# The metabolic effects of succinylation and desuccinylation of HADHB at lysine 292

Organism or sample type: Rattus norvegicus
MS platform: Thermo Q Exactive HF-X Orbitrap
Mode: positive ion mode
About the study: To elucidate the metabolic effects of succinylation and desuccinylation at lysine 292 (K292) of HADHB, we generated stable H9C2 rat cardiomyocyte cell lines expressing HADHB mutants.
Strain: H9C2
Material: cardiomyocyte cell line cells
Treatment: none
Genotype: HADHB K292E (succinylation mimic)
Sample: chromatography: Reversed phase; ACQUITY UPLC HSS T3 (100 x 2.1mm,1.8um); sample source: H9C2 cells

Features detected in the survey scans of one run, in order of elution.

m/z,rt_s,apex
227.9441,46,3.7e6
329.9236,46,3.7e6
299.0436,46,3.5e6
574.8581,46,3.3e6
458.9430,46,3.1e6
345.8590,46,2.9e6
762.4966,46,2.8e6
332.7972,46,2.6e6
331.9202,46,2.5e6
802.4116,46,2.5e6
450.7120,46,2.5e6
397.8607,46,2.3e6
377.0053,46,2.1e6
463.7727,46,2.0e6
281.9436,46,1.9e6
582.5544,46,1.9e6
248.9991,46,1.3e6
271.9654,47,8.8e6
170.0327,47,6.7e6
648.5722,47,4.4e6
389.8805,47,4.4e6
170.0421,47,4.2e6
447.8389,47,4.1e6
221.9880,47,3.6e6
505.7994,47,3.6e6
298.8190,47,3.5e6
219.0266,47,3.3e6
249.9831,47,3.3e6
445.8427,47,3.2e6
273.9625,47,3.2e6
279.9468,47,3.1e6
387.8825,47,3.1e6
198.0855,47,2.7e6
503.8022,47,2.5e6
337.9055,47,2.5e6
265.1118,47,2.3e6
621.7143,47,2.2e6
550.6525,47,2.1e6
339.9022,47,2.1e6
403.9098,47,2.0e6
402.7535,47,1.9e6
401.9131,47,1.7e6
302.1148,47,1.7e6
114.0665,48,8.2e6
214.0060,48,7.7e6
352.0554,48,6.8e6
160.0344,48,6.0e6
231.9720,48,5.9e6
218.1383,48,5.0e6
171.1496,48,4.9e6
226.0454,48,4.8e6
156.9638,48,4.7e6
431.9951,48,4.1e6
245.0155,48,3.9e6
568.6646,48,3.9e6
182.0813,48,3.9e6
115.0371,48,3.2e6
290.0859,48,3.1e6
287.9007,48,2.5e6
207.9722,48,2.0e6
519.7330,48,2.0e6
112.0374,48,1.7e6
123.9719,48,9.4e6
132.9870,48,6.8e6
179.9335,48,6.2e6
197.0405,48,5.7e6
153.0771,48,4.8e6
86.0969,48,4.3e6
285.9031,48,3.9e6
258.0949,48,3.3e6
220.0094,48,2.9e6
80.9541,48,2.7e6
206.0402,48,2.6e6
401.8214,48,1.6e6
176.0661,49,9.7e6
139.1462,49,6.1e6
470.7175,49,5.2e6
652.6649,49,4.7e6
400.7780,49,4.6e6
356.7976,49,4.1e6
183.1102,49,3.3e6
468.7169,49,3.0e6
540.7386,49,2.6e6
774.5492,49,2.3e6
240.8777,49,2.3e6
176.0305,49,1.7e6
284.8597,49,1.6e6
538.7458,50,9.6e6
296.8384,50,9.2e6
246.9330,50,8.5e6
444.8754,50,8.0e6
304.8904,50,7.1e6
302.8292,50,6.8e6
500.8344,50,6.7e6
534.7481,50,6.3e6
352.8010,50,6.2e6
364.8666,50,6.1e6
386.9161,50,5.8e6
178.9248,50,5.3e6
238.8633,50,4.6e6
